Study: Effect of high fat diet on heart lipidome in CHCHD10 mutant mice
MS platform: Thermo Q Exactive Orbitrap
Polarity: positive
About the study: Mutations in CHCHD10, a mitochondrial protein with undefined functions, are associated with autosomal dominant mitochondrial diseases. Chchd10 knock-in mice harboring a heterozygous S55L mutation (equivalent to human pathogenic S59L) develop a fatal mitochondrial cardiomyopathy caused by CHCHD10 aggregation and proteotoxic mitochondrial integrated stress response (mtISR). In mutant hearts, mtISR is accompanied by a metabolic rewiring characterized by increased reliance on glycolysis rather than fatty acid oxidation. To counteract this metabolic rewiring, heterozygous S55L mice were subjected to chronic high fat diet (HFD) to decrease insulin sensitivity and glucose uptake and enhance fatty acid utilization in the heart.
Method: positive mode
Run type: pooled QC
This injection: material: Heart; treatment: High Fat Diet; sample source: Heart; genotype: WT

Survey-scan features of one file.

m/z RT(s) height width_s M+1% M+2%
637.3040 402 8.0e7 8 37 8
426.3567 402 2.4e7 10 29 3
738.4239 402 1.3e7 8 46 10
675.2596 402 1.2e7 8 37 13
682.3628 402 1.2e7 8 41 9
659.2854 402 1.0e7 8 33 8
506.3597 405 1.5e7 10 27 4
482.3599 406 2.0e7 8 27 5
510.3547 408 2.6e7 8 28 5
452.3726 408 2.2e7 11 29 5
438.2972 415 4.0e7 9 23 4
508.3756 415 1.1e7 9 28 4
428.3729 421 8.6e7 9 28 4
464.3127 423 2.3e7 10 25 4
454.3884 425 1.0e8 9 31 5
298.3462 428 1.7e7 10 22 3
524.3705 430 4.1e7 8 30 5
472.3993 438 1.2e7 11 30 5
480.4042 439 2.0e7 9 33 6
547.3548 446 2.5e7 15 - -
524.3702 449 2.8e9 9 29 6
1047.7317 449 3.3e8 8 60 19
1069.7137 449 4.9e7 9 60 18
550.3853 453 1.3e7 9 36 -
546.3515 454 8.4e7 15 - -
562.3253 454 2.8e7 15 29 9
740.5500 466 1.4e7 9 42 10
482.3234 467 3.1e8 10 26 5
963.6386 467 6.6e7 7 52 16
985.6204 467 1.5e7 10 54 15
504.3051 470 2.8e7 13 25 5
520.2796 470 9.5e6 12 28 8
696.5242 474 1.6e7 9 40 10
652.4988 483 1.8e7 8 40 9
608.4730 493 1.5e7 8 36 8
902.3927 502 2.2e7 9 59 17
885.3661 503 2.4e7 9 60 18
564.4460 504 1.3e7 8 33 7
456.4042 508 4.0e7 9 30 5
466.3286 508 3.8e7 9 26 4
482.4197 508 3.2e7 9 32 6
339.3442 747 1.3e7 10 - -
675.6746 748 2.4e7 9 49 12
338.3409 749 5.4e7 10 - -
828.5518 760 1.6e7 16 53 16
878.5674 784 2.3e7 11 58 18
804.5519 795 1.7e7 11 53 15
778.5361 813 2.4e7 13 51 -
780.5511 820 3.5e7 12 50 14
854.5668 821 9.3e7 11 56 17
804.5515 836 4.4e7 28 51 -
868.5227 850 1.9e7 19 - -
701.5570 850 3.7e7 12 41 11
754.5360 851 1.8e7 12 47 13
852.5480 852 6.9e7 20 60 18
869.5253 852 1.1e7 19 39 12
830.4852 853 1.7e7 14 48 14
830.5017 853 1.2e7 14 60 20
830.5671 856 2.4e9 14 53 16
876.5568 863 2.0e7 13 57 17
599.5019 863 1.6e7 13 46 11
859.5297 863 9.7e6 13 52 21
780.5517 865 5.2e7 23 53 14
812.5199 870 1.1e7 11 51 -
902.5727 871 3.0e7 14 57 16
625.5175 871 2.1e7 13 46 11
885.5463 871 1.2e7 13 54 17
907.5281 873 1.3e7 16 56 17
804.5517 874 6.4e7 13 53 -
762.5050 874 1.4e7 14 48 17
730.5363 877 6.7e7 13 42 11
880.5827 878 1.2e7 11 58 23
792.5522 887 3.9e7 12 51 15
856.5825 890 4.2e7 13 58 17
828.5489 892 5.8e7 14 53 -
844.5233 892 1.5e7 15 48 17
806.5678 894 1.5e9 14 51 15
601.5181 896 1.1e7 11 41 10
878.5728 896 1.1e7 14 58 -
832.5825 902 2.4e8 12 53 15
818.5667 902 1.8e7 16 53 21
756.5522 904 1.1e8 25 47 12
788.5210 905 2.3e8 12 51 14
780.5524 905 5.9e7 14 52 -
810.5013 906 2.4e7 15 51 15
689.5578 909 4.9e7 12 43 11
856.5829 917 1.7e7 15 56 -
804.5493 920 4.9e7 15 51 -
820.5228 920 1.3e7 14 50 25
782.5681 922 1.4e9 14 49 13
814.5724 922 1.8e7 14 52 15
570.5464 922 1.6e7 12 36 8
847.6019 922 9.9e6 12 42 10
768.5531 927 2.2e7 14 46 13
575.5027 930 4.7e7 11 39 8
764.5425 930 3.3e7 11 44 10
882.5989 930 1.5e7 12 53 16
747.5162 930 1.3e7 11 48 12
769.4987 931 1.4e7 14 47 13
719.5687 933 2.0e7 12 42 10
531.4073 937 1.4e7 21 32 5
788.5574 939 9.9e6 12 52 -
794.5677 941 2.4e7 15 51 15
816.5884 941 9.8e6 13 48 15
764.5210 945 7.4e7 13 50 13
755.5553 945 2.5e7 15 - -
786.5028 945 1.1e7 11 46 -
858.5988 946 3.4e7 13 53 16
758.5595 948 9.7e6 12 - -
756.5535 949 8.0e7 14 - -
832.5830 950 5.3e8 10 54 16
854.5644 950 2.0e7 8 58 -
744.5523 952 2.5e7 10 50 11
790.5370 952 2.1e7 11 51 14
844.5251 953 9.6e6 10 55 24
828.5495 955 4.5e7 29 54 -
806.5682 961 7.3e9 16 51 15
570.5466 962 2.5e7 13 37 9
759.5875 962 1.4e7 12 33 -
807.6503 964 2.1e7 18 - -
770.5676 968 1.4e7 17 43 21
928.5901 969 3.0e7 11 52 16
651.5337 969 1.9e7 11 44 13
911.5613 969 1.1e7 11 51 21
832.5831 971 9.4e8 14 53 16
740.5212 972 4.3e7 13 46 13
772.5264 975 5.4e7 11 51 15
854.5641 975 1.3e7 12 61 22
706.5366 980 1.8e8 12 42 11
725.5554 980 2.9e7 10 45 12
703.5739 985 1.5e9 11 44 11
858.5987 986 7.2e7 11 56 17
858.5266 987 1.3e7 11 52 20
836.5417 990 5.4e8 12 53 15
738.6457 990 1.8e8 11 43 12
732.5526 990 1.5e8 12 44 12
651.5340 990 1.2e7 11 61 -
804.5500 993 1.8e7 11 57 -
782.5684 995 6.1e9 13 49 13
627.5338 1001 4.2e8 13 46 11
887.5628 1001 2.1e8 13 55 16
904.5892 1002 4.5e8 13 53 17
729.5894 1002 9.4e7 13 49 13
808.5833 1005 2.7e9 13 51 15
930.6042 1006 1.5e7 12 49 -
820.5825 1006 9.7e6 16 - -
764.5214 1007 1.3e9 10 47 12
653.5496 1007 1.1e7 12 45 -
834.5987 1009 1.5e8 10 53 15
623.5029 1009 1.9e7 9 42 12
748.5262 1011 1.1e7 9 - -
790.5369 1013 9.9e8 10 52 15
649.5179 1013 1.2e7 10 49 -
790.5724 1015 1.0e9 13 51 15
758.5684 1018 5.2e9 13 47 13
780.5512 1020 1.2e7 22 47 -
577.5183 1022 1.4e8 13 41 9
812.5421 1022 1.1e8 14 46 16
603.5339 1022 5.9e7 10 40 9
880.5900 1022 3.9e7 13 54 19
749.5325 1022 2.9e7 14 45 12
863.5632 1022 2.2e7 13 59 17
766.5578 1023 7.1e7 13 47 15
816.5879 1024 1.4e8 13 49 -
784.5835 1025 2.8e9 14 49 14
820.5829 1027 9.3e7 14 51 15
838.5572 1027 3.2e7 13 50 16
816.5522 1028 1.7e7 11 51 18
705.5893 1034 1.1e8 10 43 10
796.5810 1034 1.6e7 10 50 18
792.5885 1037 8.8e8 10 51 14
740.5213 1038 3.4e8 11 44 13
603.5340 1039 3.9e7 22 45 -
788.5440 1039 3.3e7 11 46 -
830.5664 1039 9.5e6 15 44 -
818.6035 1040 1.4e8 11 57 14
860.6155 1040 9.5e6 29 54 22
808.5834 1042 2.0e9 11 52 21
720.5525 1042 2.9e7 11 43 14
766.5375 1044 8.1e8 11 47 13
625.5187 1044 1.3e7 10 38 -
753.6125 1046 2.6e8 12 44 11
752.6057 1046 1.7e7 11 - -
834.5988 1048 1.8e8 22 53 -
717.5895 1048 6.9e7 12 42 10
906.6050 1048 4.8e7 11 53 15
792.5542 1048 4.7e7 16 49 13
629.5495 1048 4.7e7 11 43 10
889.5789 1048 1.9e7 11 54 25
766.5729 1050 1.1e9 12 50 13
746.5687 1050 5.7e7 12 43 -
804.5876 1051 1.4e7 11 44 -
792.5885 1054 7.6e8 11 50 14
796.5832 1054 2.2e8 10 46 15
716.5216 1058 1.6e8 10 42 10
822.5988 1058 4.0e7 11 50 16
770.5086 1060 1.6e7 13 53 12
743.6054 1060 1.1e7 11 48 11
748.5268 1061 1.9e9 11 48 13
607.5079 1061 1.3e7 11 45 12
